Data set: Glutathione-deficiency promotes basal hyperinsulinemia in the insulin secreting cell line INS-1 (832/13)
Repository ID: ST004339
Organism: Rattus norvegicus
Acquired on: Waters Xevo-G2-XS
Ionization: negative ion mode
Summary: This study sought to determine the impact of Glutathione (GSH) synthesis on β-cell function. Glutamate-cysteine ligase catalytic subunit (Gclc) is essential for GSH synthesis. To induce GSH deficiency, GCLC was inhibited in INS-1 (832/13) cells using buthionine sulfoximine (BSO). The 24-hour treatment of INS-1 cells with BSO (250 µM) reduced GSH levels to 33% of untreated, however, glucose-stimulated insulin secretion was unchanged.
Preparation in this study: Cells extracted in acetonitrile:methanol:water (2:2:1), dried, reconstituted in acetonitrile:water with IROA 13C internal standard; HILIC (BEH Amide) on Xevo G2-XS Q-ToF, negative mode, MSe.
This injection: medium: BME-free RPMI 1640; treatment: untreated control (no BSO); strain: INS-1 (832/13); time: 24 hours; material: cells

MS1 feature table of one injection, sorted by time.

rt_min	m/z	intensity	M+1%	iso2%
5.75	573.129	6.9e4	15	11
5.75	904.163	4.7e4	25	18
5.75	79.956	2.1e4	-	-
5.75	287.372	2.1e4	-	-
5.75	136.006	2.0e4	5	-
5.75	354.047	1.7e4	-	-
5.75	448.113	1.2e4	-	-
5.75	328.069	9.9e3	-	-
5.75	80.964	7.7e3	-	-
5.75	617.089	7.6e3	21	-
5.77	371.037	1.8e4	-	-
5.77	341.109	2.7e4	17	-
5.77	579.207	8.5e3	27	-
5.77	473.086	6.5e3	19	-
5.78	502.113	2.0e4	19	-
5.78	535.181	1.5e4	21	10
5.78	562.133	8.6e3	-	-
5.78	506.155	8.4e3	28	-
5.78	521.102	1.1e4	22	13
5.78	404.105	9.0e3	19	-
5.79	253.087	2.8e4	10	-
5.79	209.059	1.1e4	-	-
5.79	164.037	1.1e4	-	-
5.79	102.055	1.1e4	-	-
5.79	278.042	6.8e3	-	-
5.79	154.947	1.0e4	-	-
5.79	94.979	8.2e3	-	-
5.80	290.088	4.7e4	-	-
5.80	172.958	1.7e4	-	-
5.80	322.071	8.0e3	-	-
5.80	551.273	6.3e3	36	-
5.80	196.994	6.1e3	-	-
5.80	116.070	5.1e3	-	-
5.80	355.118	1.4e4	-	-
5.81	454.111	2.6e4	-	-
5.81	361.117	2.2e4	10	-
5.81	487.175	1.9e4	19	7
5.81	528.203	7.7e3	-	-
5.81	363.103	5.9e3	21	-
5.81	332.090	2.0e4	-	-
5.82	167.043	1.6e4	-	-
5.83	292.059	1.6e4	10	7
5.83	296.087	6.4e3	-	-
5.83	405.141	5.1e4	-	-
5.83	227.066	5.0e4	8	2
5.83	359.124	1.1e4	26	-
5.83	395.115	1.1e4	16	-
5.83	460.189	6.3e3	-	-
5.84	649.216	1.5e4	25	-
5.84	817.267	1.3e4	29	9
5.84	162.030	7.8e3	-	-
5.84	433.134	6.4e3	32	-
5.84	508.198	5.3e3	32	-
5.84	459.166	5.1e3	-	-
5.84	307.114	5.1e3	-	-
5.84	145.285	7.7e4	-	-
5.84	481.164	6.4e4	16	3
5.84	313.436	5.5e4	-	-
5.84	145.859	3.3e4	-	-
5.84	314.288	2.8e4	-	-
5.84	221.092	1.3e4	-	-
5.84	329.086	1.3e4	16	11
5.84	101.071	1.2e4	-	-
5.84	118.041	8.6e3	-	-
5.84	130.086	8.6e3	-	-
5.84	127.310	8.5e3	-	-
5.85	288.091	2.8e4	-	-
5.85	985.320	7.1e3	37	15
5.85	333.089	6.2e3	-	-
5.85	125.034	5.6e3	-	-
5.85	84.044	5.6e3	-	-
5.87	1199.066	1.3e4	137	-
5.88	287.125	7.7e3	-	-
5.88	217.064	2.3e4	8	-
5.88	270.167	1.3e4	-	-
5.88	406.145	7.4e3	-	-
5.88	269.162	6.5e3	-	-
5.89	217.061	2.2e4	9	-
5.89	446.180	6.6e3	-	-
5.89	186.037	6.5e3	-	-
5.89	291.098	6.1e3	-	-
5.89	871.940	5.8e3	109	-
5.89	216.067	5.4e3	-	-
5.89	104.034	6.3e4	3	-
5.89	231.057	1.7e4	-	-
5.89	328.113	7.4e3	-	-
5.89	907.458	6.4e3	81	-
5.91	450.116	1.6e4	18	-
5.91	185.056	1.3e4	-	-
5.91	131.045	1.3e4	-	-
5.91	113.034	6.2e3	-	-
5.92	303.111	1.8e4	12	-
5.93	160.081	5.2e3	-	-
5.94	172.956	5.3e3	-	-
5.95	255.061	6.4e3	-	-
5.95	344.108	5.3e3	-	-
5.95	448.154	7.4e4	22	-
5.95	367.123	1.2e4	-	-
5.95	407.138	6.4e3	-	-
5.95	422.177	5.1e3	-	-
